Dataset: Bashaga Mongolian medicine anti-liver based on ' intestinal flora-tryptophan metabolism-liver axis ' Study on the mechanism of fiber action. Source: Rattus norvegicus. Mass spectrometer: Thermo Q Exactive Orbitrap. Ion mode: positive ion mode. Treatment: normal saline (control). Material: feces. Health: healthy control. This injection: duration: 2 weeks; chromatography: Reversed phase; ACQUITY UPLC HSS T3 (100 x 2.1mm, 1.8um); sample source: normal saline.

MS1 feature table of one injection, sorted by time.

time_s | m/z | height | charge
414 | 409.3468 | 9.0e5 | -
414 | 337.2527 | 9.0e5 | -
414 | 295.2270 | 9.0e5 | 1
414 | 670.3644 | 8.2e5 | 1
414 | 605.3125 | 5.2e5 | -
414 | 426.3581 | 5.1e5 | -
414 | 335.2195 | 4.9e5 | -
414 | 484.2665 | 4.2e5 | -
414 | 281.2477 | 3.3e5 | -
414 | 488.2304 | 2.7e5 | 1
414 | 573.3177 | 2.5e5 | -
414 | 758.4530 | 1.7e5 | 1
414 | 313.2374 | 1.7e5 | -
414 | 237.1487 | 1.7e5 | -
414 | 407.3294 | 1.2e5 | -
414 | 777.4889 | 8.7e4 | -
416 | 149.0963 | 1.7e6 | -
416 | 263.1644 | 8.7e5 | -
416 | 415.1881 | 6.5e5 | -
416 | 284.3313 | 4.2e5 | -
416 | 496.2679 | 2.1e5 | -
416 | 466.2931 | 1.9e5 | -
416 | 225.0296 | 1.5e5 | -
416 | 233.1902 | 1.5e5 | -
416 | 545.3234 | 1.5e5 | -
416 | 445.3318 | 1.5e5 | -
416 | 612.3225 | 1.3e5 | -
416 | 104.0309 | 1.3e5 | -
416 | 245.1539 | 1.2e5 | -
416 | 547.3613 | 1.0e5 | -
416 | 330.3005 | 1.0e5 | -
416 | 210.1573 | 9.5e4 | -
418 | 437.3417 | 1.7e6 | 1
418 | 455.3522 | 1.4e6 | 1
418 | 498.3278 | 8.9e5 | -
418 | 293.2112 | 7.8e5 | 1
418 | 424.2824 | 3.8e5 | -
418 | 441.3734 | 3.4e5 | 1
418 | 342.3369 | 2.3e5 | -
418 | 419.3309 | 2.2e5 | -
